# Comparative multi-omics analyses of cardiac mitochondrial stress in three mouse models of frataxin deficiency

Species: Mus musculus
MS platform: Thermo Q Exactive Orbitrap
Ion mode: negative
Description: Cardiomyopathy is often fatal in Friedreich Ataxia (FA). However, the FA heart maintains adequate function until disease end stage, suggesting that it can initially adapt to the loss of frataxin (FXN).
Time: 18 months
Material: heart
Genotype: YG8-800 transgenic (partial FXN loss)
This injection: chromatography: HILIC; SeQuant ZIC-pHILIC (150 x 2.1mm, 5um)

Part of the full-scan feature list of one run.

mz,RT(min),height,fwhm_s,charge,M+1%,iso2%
273.076,8.97,2.4e4,10,-,-,-
142.020,8.99,2.4e5,316,-,-,-
344.072,8.99,9.9e4,10,-,-,-
238.025,8.99,7.7e4,9,-,-,-
138.023,8.99,5.9e4,14,-,-,-
149.988,8.99,4.9e4,105,-,-,-
201.113,8.99,4.7e4,14,-,-,-
366.054,8.99,4.0e4,9,-,-,-
141.011,8.99,4.0e4,63,-,-,-
236.992,8.99,3.4e4,45,-,-,-
322.078,8.99,3.3e4,9,-,-,-
299.073,8.99,2.9e4,6,-,-,-
426.076,8.99,2.9e4,10,-,-,-
180.030,8.99,2.5e4,90,-,-,-
404.081,8.99,2.4e4,6,-,-,-
125.044,8.99,2.4e4,113,-,-,-
203.023,9.01,1.1e5,94,-,-,-
320.028,9.01,2.4e4,8,-,-,-
176.981,9.01,2.4e4,42,-,-,-
121.944,9.01,2.4e4,17,-,-,-
381.008,9.03,2.6e4,18,-,-,-
365.031,9.05,7.0e4,44,-,-,-
119.947,9.05,6.0e4,42,-,-,-
299.006,9.05,4.5e4,29,-,-,-
159.077,9.05,4.0e4,21,-,-,-
261.066,9.05,3.0e4,13,-,-,-
159.102,9.05,2.7e4,102,-,-,-
225.099,9.08,4.2e4,15,-,-,-
152.072,9.08,3.0e4,116,-,-,-
124.986,9.08,3.0e4,10,-,-,-
284.030,9.08,2.4e4,48,-,-,-
285.026,9.08,2.3e4,44,-,-,-
132.066,9.10,5.6e4,13,-,-,-
185.022,9.10,2.5e4,10,-,-,-
209.969,9.12,2.7e5,10,-,-,-
182.950,9.12,5.3e4,12,-,-,-
414.087,9.12,2.5e4,8,-,-,-
228.033,9.12,2.5e4,8,-,-,-
392.093,9.12,2.4e4,8,-,-,-
250.081,9.14,3.0e5,12,1,9,-
206.994,9.14,1.3e5,12,-,-,-
253.055,9.14,1.0e5,10,-,-,-
208.070,9.14,3.1e4,9,-,-,-
300.953,9.14,2.6e4,6,-,-,-
134.036,9.14,2.5e4,99,-,-,-
317.018,9.16,8.4e4,9,-,-,-
332.084,9.16,8.1e4,12,-,-,-
226.036,9.16,7.8e4,12,-,-,-
125.991,9.16,7.3e4,10,-,-,-
316.058,9.16,7.0e4,9,-,-,-
272.972,9.16,6.4e4,8,-,-,-
359.145,9.16,3.8e4,6,-,-,-
79.957,9.16,3.6e4,12,-,-,-
288.997,9.16,3.6e4,10,-,-,-
310.089,9.16,3.5e4,8,-,-,-
376.934,9.16,3.3e4,10,-,-,-
290.073,9.16,2.8e4,9,-,-,-
298.956,9.18,1.7e5,10,-,-,-
167.035,9.18,1.1e5,18,-,-,-
342.043,9.18,3.5e4,10,-,-,-
336.079,9.18,2.8e4,10,-,-,-
348.103,9.18,2.8e4,8,-,-,-
142.998,9.20,7.2e4,14,-,-,-
307.070,9.20,4.3e4,13,-,-,-
283.035,9.20,3.8e4,9,-,-,-
177.033,9.20,2.9e4,37,-,-,-
135.020,9.20,2.6e4,96,-,-,-
326.121,9.20,2.4e4,6,-,-,-
145.062,9.23,5.3e4,13,-,-,-
442.078,9.25,5.4e4,10,-,-,-
255.096,9.25,5.2e4,10,-,-,-
350.157,9.25,3.5e4,8,-,-,-
89.029,9.25,2.3e4,12,-,-,-
199.038,9.27,1.9e5,10,-,-,-
248.057,9.27,2.5e4,30,-,-,-
200.990,9.29,2.5e5,13,-,-,-
108.997,9.29,1.5e5,13,-,-,-
202.985,9.29,3.0e4,11,-,-,-
97.004,9.31,4.8e4,16,-,-,-
368.124,9.31,4.5e4,12,-,-,-
296.998,9.31,4.3e4,15,-,-,-
140.010,9.31,3.4e4,13,-,-,-
321.043,9.33,1.5e5,16,-,-,-
114.031,9.33,1.5e5,13,-,-,-
214.995,9.33,1.1e5,15,-,-,-
193.013,9.33,9.6e4,12,-,-,-
337.063,9.33,6.0e4,9,-,-,-
158.034,9.33,4.8e4,13,-,-,-
371.136,9.33,4.0e4,9,-,-,-
195.010,9.33,3.2e4,11,-,-,-
291.076,9.33,3.0e4,9,-,-,-
198.008,9.33,2.9e4,11,-,-,-
220.032,9.36,9.0e4,13,-,-,-
216.099,9.36,4.8e4,12,-,-,-
403.046,9.36,4.8e4,15,-,-,-
242.014,9.36,4.4e4,13,-,-,-
261.021,9.36,3.6e4,12,-,-,-
381.051,9.36,3.2e4,12,-,-,-
192.088,9.38,5.1e4,11,-,-,-
419.064,9.38,4.3e4,13,-,-,-
